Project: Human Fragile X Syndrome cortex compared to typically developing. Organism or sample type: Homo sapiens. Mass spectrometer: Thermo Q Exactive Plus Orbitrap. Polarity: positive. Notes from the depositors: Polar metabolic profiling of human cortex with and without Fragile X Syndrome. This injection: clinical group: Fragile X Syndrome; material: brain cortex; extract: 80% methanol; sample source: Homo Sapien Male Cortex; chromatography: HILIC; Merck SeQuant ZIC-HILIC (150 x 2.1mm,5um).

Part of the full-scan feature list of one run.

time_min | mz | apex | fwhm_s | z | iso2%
1.31 | 118.086 | 7.3e6 | 28 | - | -
1.31 | 131.162 | 9.0e5 | 16 | - | -
1.34 | 168.069 | 6.7e5 | 10 | - | -
1.41 | 215.154 | 2.8e6 | 26 | 1 | -
1.41 | 836.543 | 1.7e6 | 9 | 1 | 27
1.41 | 627.534 | 1.6e6 | 9 | 1 | 11
1.43 | 146.980 | 1.2e6 | 9 | - | -
1.43 | 790.559 | 7.8e5 | 12 | 1 | 18
1.43 | 485.289 | 7.1e5 | 13 | 1 | -
1.51 | 366.139 | 7.6e6 | 19 | 1 | 3
1.51 | 731.605 | 1.5e6 | 25 | 1 | 12
1.51 | 760.584 | 8.4e5 | 17 | 1 | 17
1.51 | 773.945 | 6.7e5 | 10 | 2 | -
1.56 | 338.341 | 1.1e6 | 19 | 1 | -
1.60 | 657.234 | 1.1e7 | 10 | 1 | 7
1.60 | 548.540 | 7.2e5 | 20 | 1 | 8
1.65 | 274.092 | 3.9e6 | 17 | 1 | 2
1.65 | 292.102 | 1.8e6 | 17 | 1 | -
1.68 | 919.492 | 1.3e6 | 14 | 2 | -
1.68 | 583.324 | 1.3e6 | 29 | 1 | 8
1.68 | 933.508 | 1.2e6 | 14 | 2 | -
1.75 | 246.152 | 1.3e6 | 12 | 1 | -
1.75 | 524.371 | 1.2e6 | 33 | 1 | -
1.75 | 338.142 | 9.6e5 | 13 | 1 | -
1.77 | 163.112 | 5.5e6 | 6 | - | -
1.77 | 144.982 | 4.6e6 | 7 | - | -
1.77 | 104.107 | 2.9e6 | 6 | 1 | -
1.77 | 155.154 | 2.8e6 | 9 | - | -
1.77 | 146.980 | 1.9e6 | 7 | - | -
1.77 | 215.154 | 1.8e6 | 10 | - | -
1.77 | 258.243 | 8.3e5 | 25 | 1 | -
1.77 | 185.111 | 7.0e5 | 10 | - | -
1.77 | 195.102 | 6.8e5 | 19 | - | -
1.80 | 496.340 | 1.0e7 | 25 | 1 | 5
1.80 | 183.078 | 3.2e6 | 20 | - | -
1.82 | 522.355 | 2.4e6 | 29 | 1 | -
1.82 | 331.205 | 1.9e6 | 12 | 1 | 9
1.82 | 255.159 | 1.4e6 | 12 | 1 | -
1.84 | 272.131 | 6.9e5 | 10 | 1 | -
1.87 | 163.112 | 9.5e6 | 6 | 1 | -
1.87 | 107.049 | 1.9e6 | 14 | 1 | -
1.87 | 135.081 | 1.6e6 | 16 | 1 | -
1.87 | 191.143 | 1.1e6 | 19 | 1 | -
1.87 | 317.189 | 9.0e5 | 10 | 1 | -
1.87 | 494.324 | 8.0e5 | 22 | 1 | -
1.89 | 204.105 | 6.6e6 | 9 | 1 | 5
1.89 | 290.269 | 4.9e6 | 16 | 1 | -
1.89 | 201.127 | 7.7e5 | 14 | 1 | -
1.92 | 144.982 | 6.0e6 | 7 | - | -
1.92 | 146.980 | 2.8e6 | 7 | - | -
1.92 | 123.081 | 1.9e6 | 13 | 1 | -
1.92 | 97.065 | 7.7e5 | 14 | - | -
1.92 | 194.085 | 6.6e5 | 9 | - | -
1.94 | 171.149 | 7.2e6 | 70 | - | -
1.94 | 74.097 | 5.9e6 | 7 | 1 | -
1.94 | 158.097 | 5.6e6 | 9 | 1 | -
1.94 | 155.154 | 3.9e6 | 6 | - | -
1.94 | 104.107 | 2.7e6 | 7 | - | -
1.94 | 215.154 | 2.3e6 | 7 | - | -
1.94 | 157.079 | 2.2e6 | 12 | 1 | -
1.94 | 185.111 | 8.2e5 | 7 | - | -
1.96 | 226.180 | 7.8e6 | 9 | 1 | -
1.96 | 414.300 | 3.5e6 | 12 | 1 | 4
1.96 | 432.311 | 3.3e6 | 12 | 1 | 6
1.96 | 244.191 | 2.5e6 | 9 | 1 | 9
1.96 | 450.321 | 2.0e6 | 13 | 1 | 5
1.96 | 279.170 | 1.6e6 | 9 | 1 | -
1.96 | 305.153 | 7.7e5 | 7 | - | -
1.99 | 190.090 | 1.6e6 | 7 | - | -
1.99 | 216.105 | 8.8e5 | 7 | - | -
1.99 | 234.116 | 7.9e5 | 9 | - | -
2.01 | 448.306 | 1.8e6 | 7 | 1 | -
2.01 | 245.186 | 1.6e6 | 7 | 1 | -
2.04 | 466.316 | 2.9e6 | 7 | 1 | -
2.04 | 430.295 | 2.1e6 | 7 | 1 | -
2.04 | 283.175 | 1.1e6 | 6 | - | -
2.04 | 412.284 | 1.0e6 | 7 | 1 | -
2.04 | 265.155 | 1.0e6 | 9 | 1 | -
2.04 | 218.085 | 8.9e5 | 7 | - | -
2.04 | 300.202 | 7.7e5 | 6 | - | -
2.06 | 231.170 | 2.6e6 | 6 | 1 | -
2.06 | 239.149 | 2.5e6 | 6 | 1 | -
2.06 | 176.074 | 1.4e6 | 6 | - | -
2.06 | 238.107 | 1.2e6 | 6 | - | -
2.06 | 220.096 | 1.2e6 | 6 | 1 | -
2.06 | 204.123 | 1.1e6 | 7 | 1 | -
2.06 | 120.081 | 9.9e5 | 10 | 1 | -
2.06 | 275.142 | 8.7e5 | 6 | - | -
2.06 | 158.118 | 7.9e5 | 9 | - | -
2.06 | 204.069 | 7.3e5 | 6 | - | -
2.06 | 216.069 | 7.3e5 | 6 | - | -
2.11 | 195.123 | 1.8e6 | 19 | 1 | -
2.11 | 168.069 | 9.6e5 | 6 | - | -
2.13 | 171.113 | 2.7e6 | 16 | - | -
2.16 | 104.107 | 3.2e6 | 6 | - | -
2.16 | 186.113 | 1.3e6 | 28 | 1 | -
2.18 | 214.091 | 7.6e5 | 51 | - | -
2.23 | 162.058 | 1.9e6 | 9 | 1 | 4
2.26 | 212.095 | 1.7e7 | 57 | 1 | -
2.30 | 114.092 | 4.4e6 | 20 | 1 | -
2.35 | 194.085 | 7.7e5 | 39 | - | -
2.38 | 144.066 | 2.3e6 | 9 | - | -
2.40 | 144.982 | 8.9e6 | 7 | 1 | 45
2.40 | 104.107 | 1.8e6 | 6 | - | -
2.40 | 103.956 | 1.1e6 | 7 | - | -
2.40 | 111.092 | 1.0e6 | 20 | - | -
2.42 | 113.108 | 1.6e6 | 23 | - | -
2.45 | 162.058 | 1.8e6 | 9 | - | -
2.47 | 144.066 | 3.0e6 | 19 | 1 | -
2.47 | 150.058 | 9.1e5 | 74 | - | -
2.52 | 113.108 | 1.5e6 | 28 | - | -
2.52 | 151.097 | 7.2e5 | 32 | - | -
2.57 | 192.069 | 2.8e6 | 56 | - | -
2.57 | 111.092 | 7.9e5 | 23 | 1 | -
2.57 | 174.058 | 7.8e5 | 67 | - | -
2.57 | 139.123 | 7.7e5 | 47 | - | -
2.67 | 146.980 | 1.1e6 | 7 | - | -
2.69 | 144.982 | 2.2e6 | 7 | - | -
2.79 | 148.043 | 2.7e6 | 7 | - | -
2.81 | 144.066 | 2.7e6 | 10 | - | -
2.84 | 114.092 | 7.3e5 | 24 | - | -
2.91 | 171.149 | 8.1e6 | 19 | - | -
2.91 | 158.096 | 6.1e6 | 6 | 1 | -
2.91 | 88.076 | 3.5e6 | 14 | - | -
2.91 | 74.097 | 2.7e6 | 12 | - | -
2.91 | 144.982 | 2.4e6 | 7 | 1 | 49
2.91 | 215.154 | 2.2e6 | 6 | 1 | -
2.91 | 185.111 | 9.4e5 | 6 | - | -
2.91 | 279.093 | 8.9e5 | 6 | - | -
2.91 | 172.112 | 8.4e5 | 6 | - | -
2.93 | 123.055 | 1.9e8 | 10 | - | -
2.96 | 144.066 | 2.2e6 | 14 | - | -
2.96 | 80.050 | 1.5e6 | 10 | 1 | -
2.96 | 153.066 | 1.4e6 | 7 | - | -
3.00 | 123.049 | 8.6e5 | 19 | - | -
3.05 | 123.055 | 2.6e8 | 13 | 1 | -
3.05 | 124.059 | 1.7e7 | 20 | 1 | -
3.05 | 80.050 | 1.8e6 | 12 | 1 | -
3.10 | 123.059 | 1.4e6 | 16 | - | -
3.12 | 153.066 | 3.2e6 | 6 | - | -
3.12 | 530.529 | 8.0e5 | 9 | 1 | -
3.12 | 558.561 | 6.9e5 | 7 | - | -
3.15 | 148.043 | 8.0e6 | 20 | - | -
3.15 | 144.982 | 6.5e6 | 6 | 1 | 15
3.15 | 157.079 | 3.1e6 | 10 | - | -
3.15 | 215.154 | 2.4e6 | 10 | - | -
3.15 | 171.113 | 1.7e6 | 35 | - | -
3.15 | 185.111 | 1.3e6 | 10 | - | -
3.15 | 279.093 | 8.8e5 | 6 | 1 | -
3.22 | 74.097 | 5.3e6 | 19 | - | -
3.25 | 153.066 | 4.1e6 | 10 | 1 | -
3.27 | 250.093 | 2.7e6 | 19 | 1 | -
3.29 | 88.076 | 3.9e6 | 52 | 1 | -
3.29 | 172.097 | 7.7e5 | 49 | - | -
3.32 | 104.107 | 5.1e6 | 6 | 1 | -
3.32 | 144.982 | 3.9e6 | 7 | - | -
3.32 | 113.108 | 2.1e6 | 26 | - | -
3.32 | 86.097 | 2.1e6 | 19 | - | -
3.32 | 98.985 | 1.2e6 | 110 | - | -
3.32 | 85.011 | 9.6e5 | 30 | 1 | 5
3.34 | 148.043 | 1.2e7 | 20 | 1 | 4
3.34 | 104.071 | 8.9e5 | 38 | - | -
3.37 | 176.038 | 1.5e6 | 59 | 1 | -
3.39 | 171.149 | 8.1e6 | 120 | - | -
3.39 | 158.096 | 7.1e6 | 6 | 1 | -
3.39 | 155.154 | 3.7e6 | 22 | - | -
3.39 | 139.123 | 1.8e6 | 38 | - | -
3.39 | 171.113 | 1.8e6 | 17 | - | -
3.39 | 172.112 | 8.0e5 | 6 | - | -
3.39 | 114.092 | 6.8e5 | 9 | - | -
3.49 | 116.071 | 2.6e6 | 25 | 1 | -
3.54 | 111.092 | 2.6e6 | 12 | - | -
3.54 | 74.072 | 7.8e5 | 6 | - | -
3.54 | 114.092 | 6.9e5 | 16 | 1 | -
3.61 | 158.096 | 5.0e6 | 12 | - | -
3.61 | 151.061 | 1.1e6 | 31 | 1 | -
3.71 | 170.081 | 3.5e6 | 12 | 1 | -
3.80 | 158.096 | 7.6e6 | 4 | 1 | -
3.80 | 123.055 | 2.8e6 | 45 | - | -
3.80 | 146.980 | 2.3e6 | 6 | - | -
3.80 | 215.154 | 1.5e6 | 12 | 1 | -
3.80 | 149.023 | 1.3e6 | 148 | - | -
3.80 | 114.092 | 7.2e5 | 7 | - | -
3.80 | 172.112 | 6.8e5 | 6 | 1 | -
3.83 | 271.074 | 1.3e6 | 36 | 1 | -
3.83 | 232.154 | 9.3e5 | 46 | - | -
3.85 | 124.039 | 2.7e6 | 36 | 1 | -
3.87 | 229.155 | 2.2e6 | 72 | 1 | -
3.95 | 88.076 | 3.4e6 | 22 | - | -
3.97 | 171.113 | 1.8e6 | 36 | - | -
3.97 | 234.077 | 1.8e6 | 26 | 1 | 6
3.97 | 134.027 | 9.0e5 | 6 | - | -
4.00 | 189.123 | 1.4e6 | 36 | - | -
4.00 | 113.035 | 8.2e5 | 16 | - | -
4.00 | 269.161 | 7.9e5 | 52 | - | -
4.02 | 113.108 | 2.6e6 | 44 | - | -
4.02 | 111.092 | 2.2e6 | 13 | - | -
4.02 | 104.071 | 1.0e6 | 19 | - | -
4.02 | 88.022 | 1.0e6 | 10 | - | -
4.12 | 268.104 | 7.4e6 | 27 | 1 | 1
